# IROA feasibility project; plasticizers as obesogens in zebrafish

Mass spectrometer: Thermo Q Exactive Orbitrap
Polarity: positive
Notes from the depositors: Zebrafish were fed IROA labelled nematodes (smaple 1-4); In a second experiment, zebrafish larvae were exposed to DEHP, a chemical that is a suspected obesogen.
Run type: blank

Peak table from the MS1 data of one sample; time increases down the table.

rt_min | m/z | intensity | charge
8.39 | 133.101 | 2.2e4 | -
8.39 | 90.521 | 1.1e5 | -
8.39 | 102.061 | 7.4e4 | -
8.39 | 232.133 | 1.7e4 | -
8.40 | 151.112 | 6.2e4 | -
8.40 | 213.111 | 3.1e4 | -
8.40 | 172.133 | 3.1e4 | -
8.40 | 163.998 | 2.1e4 | -
8.40 | 326.710 | 1.7e4 | -
8.40 | 111.055 | 1.7e4 | -
8.40 | 169.122 | 7.5e4 | -
8.40 | 230.139 | 2.9e4 | -
8.40 | 335.221 | 2.9e4 | -
8.40 | 81.540 | 1.9e4 | -
8.40 | 170.125 | 1.7e4 | -
8.41 | 210.119 | 2.0e4 | -
8.41 | 337.699 | 1.9e4 | -
8.41 | 235.094 | 1.2e5 | -
8.42 | 82.519 | 3.2e4 | -
8.42 | 83.517 | 7.2e4 | -
8.42 | 274.170 | 2.0e4 | -
8.43 | 251.184 | 1.1e5 | 1
8.43 | 99.557 | 2.7e4 | -
8.43 | 184.123 | 1.7e4 | -
8.44 | 168.109 | 1.2e5 | 2
8.44 | 335.210 | 2.1e4 | -
8.44 | 187.096 | 1.9e4 | -
8.45 | 459.254 | 2.5e4 | -
8.45 | 199.095 | 2.1e4 | -
8.45 | 82.019 | 3.1e4 | -
8.46 | 81.540 | 1.9e4 | -
8.47 | 127.111 | 6.4e4 | -
8.47 | 83.517 | 7.5e4 | -
8.47 | 207.158 | 6.5e4 | -
8.47 | 255.119 | 2.7e4 | -
8.47 | 131.106 | 1.8e4 | -
8.47 | 155.059 | 1.7e4 | -
8.48 | 73.532 | 6.7e4 | -
8.48 | 357.234 | 3.0e4 | 2
8.48 | 99.506 | 2.3e4 | -
8.48 | 348.722 | 2.3e4 | -
8.48 | 359.713 | 1.8e4 | -
8.49 | 83.536 | 7.6e4 | -
8.49 | 146.499 | 2.3e4 | -
8.50 | 90.549 | 9.9e4 | -
8.50 | 70.514 | 4.9e4 | -
8.50 | 81.541 | 1.6e4 | -
8.51 | 229.141 | 7.0e4 | -
8.51 | 397.175 | 2.0e4 | -
8.51 | 83.037 | 7.0e4 | -
8.51 | 459.255 | 5.5e4 | 1
8.51 | 238.113 | 2.3e4 | -
8.53 | 102.062 | 6.3e4 | -
8.53 | 70.514 | 4.5e4 | -
8.53 | 125.096 | 4.4e4 | -
8.53 | 82.519 | 2.8e4 | -
8.53 | 204.101 | 2.4e4 | -
8.53 | 200.990 | 1.7e4 | -
8.54 | 143.106 | 5.5e4 | -
8.54 | 195.993 | 5.0e4 | -
8.54 | 77.998 | 4.9e4 | -
8.54 | 78.999 | 1.7e4 | -
8.55 | 363.236 | 4.7e4 | -
8.55 | 92.023 | 3.1e4 | -
8.55 | 201.096 | 2.6e4 | -
8.56 | 93.024 | 4.0e4 | -
8.56 | 285.130 | 2.9e4 | -
8.56 | 379.248 | 2.0e4 | -
8.56 | 94.065 | 1.9e4 | -
8.57 | 277.068 | 4.9e4 | -
8.57 | 83.536 | 9.0e4 | -
8.57 | 103.508 | 2.0e4 | -
8.57 | 184.123 | 1.8e4 | -
8.57 | 105.021 | 2.3e4 | -
8.58 | 139.075 | 3.3e4 | -
8.58 | 254.069 | 1.9e4 | -
8.58 | 127.538 | 1.7e4 | -
8.58 | 175.096 | 1.0e5 | 1
8.58 | 111.080 | 4.4e4 | -
8.58 | 197.078 | 1.8e4 | -
8.59 | 136.544 | 7.5e4 | -
8.59 | 148.553 | 2.6e4 | -
8.59 | 296.970 | 1.7e4 | -
8.59 | 269.135 | 2.2e4 | -
8.60 | 129.091 | 3.5e4 | -
8.60 | 207.099 | 1.9e4 | -
8.60 | 77.999 | 5.0e4 | -
8.61 | 109.022 | 1.1e5 | -
8.61 | 98.014 | 9.3e4 | -
8.61 | 90.009 | 2.4e4 | -
8.61 | 214.143 | 1.6e4 | -
8.62 | 73.532 | 8.1e4 | -
8.62 | 81.541 | 1.8e4 | -
8.62 | 83.517 | 7.7e4 | -
8.62 | 183.132 | 2.0e4 | -
8.63 | 82.019 | 3.7e4 | -
8.63 | 165.089 | 2.0e4 | -
8.63 | 401.261 | 2.0e4 | -
8.64 | 110.009 | 3.1e4 | -
8.65 | 99.014 | 9.1e4 | -
8.65 | 73.532 | 6.7e4 | -
8.65 | 168.109 | 3.3e4 | -
8.65 | 168.611 | 1.7e4 | -
8.65 | 125.132 | 1.7e4 | -
8.66 | 363.237 | 6.3e4 | 1
8.66 | 90.507 | 7.2e4 | -
8.66 | 77.999 | 5.0e4 | -
8.66 | 201.096 | 2.7e4 | -
8.66 | 221.609 | 2.5e4 | -
8.66 | 267.157 | 2.0e4 | -
8.66 | 135.117 | 1.9e4 | -
8.66 | 192.068 | 1.7e4 | -
8.67 | 271.114 | 5.3e4 | -
8.67 | 168.055 | 2.6e4 | -
8.68 | 177.040 | 4.2e4 | -
8.69 | 144.031 | 5.2e4 | -
8.69 | 132.523 | 3.1e4 | -
8.69 | 146.096 | 3.7e4 | -
8.69 | 150.044 | 3.6e4 | -
8.69 | 151.041 | 2.6e4 | -
8.70 | 91.505 | 3.0e4 | -
8.70 | 329.156 | 2.7e4 | -
8.70 | 191.070 | 1.8e4 | -
8.71 | 83.517 | 7.5e4 | -
8.71 | 83.536 | 9.8e4 | -
8.71 | 459.254 | 1.8e4 | -
8.72 | 90.507 | 6.6e4 | -
8.72 | 101.509 | 2.2e4 | -
8.72 | 73.532 | 6.9e4 | -
8.72 | 212.140 | 5.4e4 | -
8.72 | 70.514 | 4.7e4 | -
8.72 | 82.019 | 4.1e4 | -
8.72 | 153.050 | 3.0e4 | -
8.72 | 118.984 | 2.0e4 | -
8.72 | 81.501 | 2.0e4 | -
8.72 | 201.096 | 5.4e4 | 2
8.72 | 385.218 | 3.1e4 | -
8.72 | 137.132 | 2.5e4 | -
8.72 | 169.122 | 1.6e4 | -
8.73 | 221.609 | 6.0e4 | 2
8.73 | 176.143 | 2.1e4 | -
8.73 | 164.558 | 2.1e4 | -
8.73 | 177.133 | 1.7e4 | -
8.73 | 181.099 | 1.3e5 | 2
8.73 | 83.537 | 7.3e4 | -
8.73 | 361.190 | 3.7e4 | 1
8.73 | 81.014 | 3.4e4 | -
8.73 | 100.533 | 2.5e4 | -
8.73 | 106.992 | 1.9e4 | -
8.73 | 113.059 | 1.7e4 | -
8.74 | 285.130 | 2.2e4 | -
8.74 | 103.507 | 1.9e4 | -
8.74 | 109.065 | 1.7e4 | -
8.74 | 205.133 | 1.9e4 | -
8.75 | 83.517 | 7.1e4 | -
8.75 | 245.137 | 3.7e4 | -
8.75 | 112.520 | 3.1e4 | -
8.75 | 90.548 | 1.0e5 | -
8.75 | 102.060 | 7.9e4 | -
8.75 | 91.528 | 3.0e4 | -
8.76 | 90.506 | 7.0e4 | -
8.76 | 90.503 | 1.0e5 | -
8.76 | 147.044 | 5.5e4 | -
8.77 | 459.255 | 3.3e4 | -
8.77 | 73.532 | 6.7e4 | -
8.77 | 238.113 | 3.2e4 | -
8.77 | 100.529 | 5.3e4 | -
8.77 | 84.081 | 2.5e4 | -
8.77 | 88.509 | 2.0e4 | -
8.78 | 102.062 | 7.1e4 | -
8.78 | 167.557 | 3.0e4 | -
8.78 | 158.552 | 1.7e4 | -
8.78 | 156.049 | 3.4e4 | -
8.78 | 193.083 | 3.1e4 | -
8.78 | 139.111 | 1.8e4 | -
8.79 | 83.517 | 7.8e4 | -
8.79 | 102.008 | 6.1e4 | -
8.79 | 85.076 | 2.2e4 | -
8.79 | 214.917 | 2.1e4 | -
8.79 | 124.544 | 2.0e4 | -
8.79 | 110.049 | 1.8e4 | -
8.79 | 248.169 | 1.6e4 | -
8.79 | 101.096 | 7.0e4 | -
8.79 | 247.085 | 6.0e4 | -
8.79 | 145.122 | 4.6e4 | -
8.79 | 119.054 | 4.2e4 | -
8.79 | 142.572 | 3.5e4 | -
8.80 | 201.089 | 8.0e4 | 1
8.80 | 131.064 | 2.8e4 | -
8.80 | 106.539 | 2.7e4 | -
8.80 | 90.020 | 2.0e4 | -
8.80 | 103.526 | 1.7e4 | -
8.80 | 121.556 | 1.3e5 | -
8.80 | 155.070 | 7.5e4 | -
8.80 | 142.123 | 6.6e4 | -
8.80 | 130.086 | 4.5e4 | -
8.80 | 83.086 | 2.2e4 | -
8.80 | 108.536 | 3.9e4 | -
8.80 | 122.059 | 1.9e4 | -
8.81 | 70.514 | 4.8e4 | -
